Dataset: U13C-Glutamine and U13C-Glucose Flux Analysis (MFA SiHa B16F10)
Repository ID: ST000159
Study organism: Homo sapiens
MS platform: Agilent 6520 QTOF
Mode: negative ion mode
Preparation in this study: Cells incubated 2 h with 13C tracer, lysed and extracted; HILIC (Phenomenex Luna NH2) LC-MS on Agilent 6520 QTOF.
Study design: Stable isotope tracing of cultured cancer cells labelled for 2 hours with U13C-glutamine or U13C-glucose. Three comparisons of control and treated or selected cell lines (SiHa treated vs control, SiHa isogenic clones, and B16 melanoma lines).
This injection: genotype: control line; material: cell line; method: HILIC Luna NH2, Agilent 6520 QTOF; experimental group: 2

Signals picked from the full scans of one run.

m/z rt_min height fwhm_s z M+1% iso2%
431.172 9.87 1.3e3 48 - - -
276.049 9.89 2.3e3 53 - - -
317.095 9.89 2.1e3 52 - - -
997.014 9.89 1.2e3 68 - - -
208.071 9.90 1.4e3 18 - - -
305.072 9.90 1.2e3 29 - - -
347.088 9.92 2.9e3 103 - - -
470.248 9.92 1.3e3 40 - - -
420.146 9.92 1.2e3 58 - - -
300.040 9.94 2.2e3 23 - - -
329.921 9.94 1.4e3 39 - - -
513.161 9.95 1.4e3 11 - - -
372.138 9.97 2.4e3 38 - - -
217.051 9.97 1.6e3 13 - - -
958.972 9.99 2.8e3 64 - - -
221.105 9.99 2.6e3 20 - - -
201.057 9.99 2.2e3 37 - - -
303.078 9.99 1.5e3 16 - - -
422.108 10.00 1.4e3 13 - - -
132.012 10.02 1.4e3 45 - - -
513.154 10.02 1.3e3 50 - - -
415.171 10.04 1.7e3 45 - - -
391.123 10.04 1.5e3 38 - - -
855.983 10.04 1.2e3 15 - - -
115.020 10.05 1.4e3 15 - - -
120.038 10.05 1.2e3 44 - - -
328.151 10.07 3.0e3 50 - - -
982.993 10.07 2.7e3 73 - - -
189.050 10.07 1.8e3 16 - - -
262.057 10.07 1.4e3 42 - - -
215.036 10.09 2.4e3 18 - - -
217.056 10.09 1.6e3 10 - - -
364.124 10.09 1.4e3 71 - - -
776.407 10.09 1.1e3 23 - - -
846.513 10.10 1.9e3 31 - - -
326.033 10.12 1.2e3 33 - - -
356.992 10.15 1.2e3 15 - - -
271.999 10.17 2.2e3 8 - - -
330.081 10.19 2.0e3 10 - - -
122.072 10.19 1.6e3 29 - - -
129.055 10.19 1.2e3 21 - - -
248.042 10.20 3.7e3 111 - - -
260.919 10.20 2.1e3 60 - - -
272.988 10.22 1.6e3 12 - - -
339.037 10.22 1.5e3 25 - - -
394.974 10.22 1.2e3 11 - - -
314.905 10.24 2.5e3 46 1 27 -
161.994 10.24 1.7e3 40 - - -
309.085 10.24 1.3e3 17 - - -
297.027 10.24 1.2e3 21 - - -
434.894 10.24 1.2e3 20 - - -
524.298 10.25 2.1e3 18 1 38 -
380.907 10.27 1.7e3 15 - - -
317.098 10.27 1.5e3 12 - - -
259.920 10.29 3.2e3 42 - - -
276.932 10.29 2.5e3 21 - - -
316.063 10.29 1.6e3 8 - - -
365.029 10.29 1.3e3 79 - - -
232.924 10.30 3.6e3 46 - - -
156.066 10.30 1.1e3 37 - - -
336.898 10.32 2.2e3 47 - - -
311.910 10.32 1.5e3 57 - - -
262.061 10.32 1.2e3 9 - - -
329.934 10.34 2.5e3 17 - - -
332.091 10.34 1.5e3 8 - - -
391.114 10.34 1.1e3 14 - - -
166.060 10.34 1.1e3 28 - - -
297.031 10.35 1.2e3 10 - - -
137.035 10.37 2.5e3 26 - - -
286.922 10.37 1.6e3 13 - - -
300.039 10.37 1.5e3 19 - - -
272.986 10.39 3.1e3 16 - - -
229.978 10.39 1.4e3 11 - - -
290.071 10.39 1.3e3 23 - - -
164.038 10.40 2.8e3 34 - - -
395.970 10.40 2.6e3 19 - - -
330.752 10.40 2.0e3 16 - - -
389.120 10.40 1.9e3 7 - - -
289.949 10.40 1.9e3 10 - - -
215.040 10.40 1.8e3 10 - - -
148.989 10.42 3.2e3 6 - - -
392.959 10.42 2.1e3 13 - - -
312.091 10.42 2.1e3 13 - - -
298.990 10.42 2.1e3 7 - - -
296.046 10.42 2.0e3 6 - - -
160.062 10.42 2.0e3 9 - - -
307.956 10.42 1.4e3 13 - - -
304.066 10.44 3.3e3 23 - - -
299.051 10.44 3.0e3 7 - - -
400.053 10.44 3.0e3 9 - - -
288.985 10.44 2.7e3 18 - - -
196.009 10.44 2.3e3 15 - - -
438.162 10.44 1.9e3 8 - - -
199.071 10.44 1.9e3 15 - - -
422.104 10.44 1.6e3 12 - - -
225.088 10.44 1.5e3 13 - - -
452.177 10.44 1.4e3 16 - - -
192.998 10.44 1.2e3 20 - - -
391.959 10.44 1.2e3 11 - - -
199.073 10.45 2.3e3 12 - - -
315.121 10.45 1.9e3 7 - - -
129.020 10.45 1.5e3 5 - - -
420.101 10.45 1.2e3 5 - - -
226.088 10.47 3.7e3 12 - - -
318.132 10.47 2.3e3 7 - - -
423.103 10.47 1.9e3 12 1 41 -
290.995 10.47 1.2e3 12 - - -
329.942 10.49 2.7e3 11 - - -
208.845 10.49 2.5e3 21 - - -
327.937 10.49 2.2e3 16 - - -
160.060 10.49 2.0e3 18 - - -
208.064 10.49 1.5e3 12 - - -
115.021 10.50 3.2e3 13 - - -
386.715 10.50 3.2e3 18 - - -
564.585 10.50 3.1e3 14 - - -
445.860 10.50 2.0e3 12 - - -
154.880 10.50 2.0e3 22 - - -
503.814 10.50 2.0e3 10 - - -
327.935 10.50 1.8e3 8 - - -
117.034 10.50 1.8e3 10 - - -
498.637 10.50 1.7e3 13 - - -
561.773 10.50 1.7e3 9 - - -
448.668 10.50 1.4e3 18 - - -
1013.038 10.50 1.4e3 19 - - -
576.563 10.50 1.3e3 17 - - -
443.855 10.50 1.3e3 14 - - -
114.022 10.50 1.2e3 9 - - -
794.423 10.52 3.5e3 12 - - -
796.420 10.52 3.4e3 10 - - -
324.761 10.52 3.1e3 16 - - -
506.625 10.52 2.9e3 9 - - -
618.549 10.52 2.8e3 8 - - -
798.418 10.52 2.2e3 13 - - -
144.033 10.52 2.1e3 12 - - -
388.711 10.52 1.8e3 17 - - -
282.077 10.52 1.8e3 6 - - -
212.839 10.52 1.7e3 19 - - -
505.818 10.52 1.6e3 10 - - -
563.774 10.52 1.5e3 11 - - -
790.429 10.52 1.4e3 12 - - -
447.867 10.52 1.4e3 16 - - -
622.545 10.52 1.4e3 14 - - -
279.067 10.52 1.3e3 13 - - -
384.717 10.54 3.4e3 16 - - -
278.061 10.54 3.0e3 8 - - -
792.424 10.54 3.0e3 13 - - -
334.021 10.54 2.5e3 7 - - -
620.546 10.54 2.4e3 12 - - -
336.018 10.54 2.1e3 6 - - -
440.678 10.54 2.1e3 18 - - -
678.505 10.54 2.0e3 12 - - -
556.595 10.54 1.9e3 8 - - -
616.551 10.54 1.8e3 12 - - -
387.903 10.54 1.5e3 6 - - -
676.507 10.54 1.4e3 12 - - -
680.500 10.54 1.4e3 10 - - -
800.412 10.54 1.3e3 11 - - -
382.720 10.54 1.3e3 16 - - -
736.465 10.54 1.3e3 10 - - -
96.922 10.54 1.3e3 20 - - -
566.580 10.54 1.2e3 9 - - -
216.087 10.55 3.6e3 13 - - -
445.201 10.55 2.1e3 6 - - -
271.096 10.57 2.2e3 12 - - -
391.975 10.57 1.8e3 7 - - -
393.974 10.57 1.3e3 7 - - -
277.061 10.59 1.4e3 8 - - -
250.833 10.59 1.2e3 5 - - -
550.637 10.59 1.2e3 4 - - -
258.849 10.60 1.4e3 6 - - -
208.937 10.62 1.7e3 8 - - -
253.027 10.62 1.1e3 23 - - -
232.924 10.64 2.7e3 10 - - -
338.042 10.64 2.2e3 15 - - -
275.013 10.64 1.2e3 13 - - -
420.046 10.65 1.8e3 35 - - -
222.937 10.65 1.3e3 16 - - -
240.077 10.65 1.3e3 12 - - -
234.004 10.65 1.2e3 13 - - -
253.029 10.65 1.2e3 8 - - -
382.108 10.67 2.5e3 9 - - -
330.116 10.67 1.9e3 6 - - -
144.065 10.67 1.6e3 14 - - -
335.031 10.67 1.5e3 16 - - -
417.035 10.67 1.3e3 35 - - -
269.086 10.69 2.7e3 12 - - -
333.123 10.69 2.4e3 8 - - -
266.074 10.69 2.3e3 9 - - -
185.993 10.69 2.1e3 17 - - -
255.233 10.69 1.8e3 84 - - -
243.057 10.69 1.8e3 9 - - -
130.043 10.69 1.6e3 23 - - -
338.935 10.69 1.6e3 17 - - -
495.189 10.69 1.5e3 11 - - -
275.105 10.69 1.4e3 18 - - -
318.122 10.69 1.3e3 6 - - -
362.900 10.69 1.2e3 13 - - -
498.200 10.70 2.4e3 9 - - -
331.110 10.70 1.5e3 18 - - -
283.264 10.72 2.0e3 57 - - -
